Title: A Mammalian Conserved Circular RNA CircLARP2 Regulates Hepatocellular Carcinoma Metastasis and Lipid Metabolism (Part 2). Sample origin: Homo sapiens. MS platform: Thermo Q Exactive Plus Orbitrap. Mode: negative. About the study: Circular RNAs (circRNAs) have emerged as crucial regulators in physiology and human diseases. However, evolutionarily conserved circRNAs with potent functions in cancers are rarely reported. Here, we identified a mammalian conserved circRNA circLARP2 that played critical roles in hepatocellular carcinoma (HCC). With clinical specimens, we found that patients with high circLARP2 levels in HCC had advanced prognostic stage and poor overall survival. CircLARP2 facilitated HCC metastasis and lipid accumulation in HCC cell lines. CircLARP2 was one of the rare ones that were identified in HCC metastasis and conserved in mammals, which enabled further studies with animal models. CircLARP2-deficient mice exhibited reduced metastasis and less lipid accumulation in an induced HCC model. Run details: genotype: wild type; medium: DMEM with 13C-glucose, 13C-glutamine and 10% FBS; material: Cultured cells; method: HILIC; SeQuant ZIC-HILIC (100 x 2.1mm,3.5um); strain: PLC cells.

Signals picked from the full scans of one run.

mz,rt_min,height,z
284.046,0.64,1.3e6,-
323.078,0.64,1.2e6,-
137.027,0.65,1.4e6,-
195.811,0.65,1.1e8,-
193.815,0.65,6.5e6,-
198.808,0.65,3.1e6,-
166.833,0.65,2.7e6,1
179.057,0.65,1.6e6,-
151.026,0.65,1.4e6,1
180.061,0.66,4.7e6,-
178.054,0.66,2.9e6,-
160.842,0.66,8.6e7,-
162.839,0.66,8.1e7,1
158.847,0.66,5.3e6,-
161.842,0.66,2.0e6,-
207.836,0.68,5.0e6,-
205.839,0.68,4.7e6,-
161.850,0.68,1.6e6,-
163.847,0.68,1.4e6,-
209.834,0.70,1.7e6,-
134.047,0.71,1.2e6,-
287.101,0.73,2.0e6,-
272.090,0.74,3.7e6,-
273.094,0.74,1.2e6,1
133.052,0.74,4.3e6,-
125.873,0.74,4.1e6,-
127.870,0.75,2.7e6,-
121.033,0.78,2.1e6,-
112.985,0.79,3.9e7,1
248.960,0.81,2.4e6,-
351.843,0.81,1.8e6,-
273.827,0.81,7.6e6,1
277.821,0.81,2.2e6,1
238.858,0.81,1.3e6,-
126.881,0.87,1.3e6,-
218.103,1.04,7.5e6,1
146.938,1.05,4.7e6,-
158.082,1.12,2.1e6,1
190.928,1.16,2.9e6,-
102.949,1.16,1.3e6,-
235.926,1.29,1.5e6,-
145.050,1.36,4.1e6,1
172.098,2.04,1.4e7,1
148.061,2.04,1.7e6,-
121.029,2.22,1.7e6,1
186.113,2.30,5.8e7,1
254.101,2.30,3.5e6,1
191.094,2.36,2.0e6,1
173.082,2.38,4.9e6,1
118.030,2.44,1.4e6,-
261.134,2.45,2.1e6,1
200.129,2.45,4.0e6,1
171.066,2.49,2.2e6,1
187.097,2.54,1.3e7,1
209.079,2.54,2.6e6,1
138.020,2.56,2.0e6,1
365.118,2.68,3.5e6,1
201.113,2.71,1.3e6,1
231.931,2.94,1.2e6,-
242.176,2.95,7.8e6,1
134.895,3.09,2.4e6,-
329.233,3.09,2.0e6,1
249.113,3.10,2.8e6,1
193.087,3.16,1.6e6,1
737.191,3.17,4.8e6,1
374.245,3.21,2.5e6,1
420.250,3.21,2.3e6,1
227.048,3.27,3.4e6,1
146.923,3.34,1.2e6,-
116.928,3.34,2.2e7,-
115.921,3.34,1.1e7,-
158.975,3.34,7.5e6,1
117.929,3.34,2.5e6,-
102.932,3.34,1.3e6,-
239.129,3.43,2.8e6,1
195.139,3.43,1.7e6,1
293.176,3.45,1.2e7,1
236.105,3.45,2.6e6,1
361.163,3.45,1.4e6,1
221.154,3.45,1.6e6,1
426.968,3.48,1.7e6,1
269.082,3.51,1.4e6,1
293.176,3.52,1.2e6,-
395.244,3.55,9.6e6,1
194.082,3.62,1.8e7,1
827.003,3.63,2.3e6,1
741.057,3.63,1.3e6,1
394.296,3.72,5.3e6,1
266.103,3.80,3.9e6,1
269.131,3.88,4.3e6,1
360.276,3.90,2.9e6,1
277.181,3.92,1.6e6,1
239.067,3.95,2.2e6,1
233.154,3.98,4.4e7,1
509.336,4.03,1.8e6,1
277.144,4.11,5.1e6,1
315.254,4.16,1.3e6,1
422.328,4.23,2.3e6,1
192.929,4.25,2.1e6,-
315.254,4.31,3.9e6,1
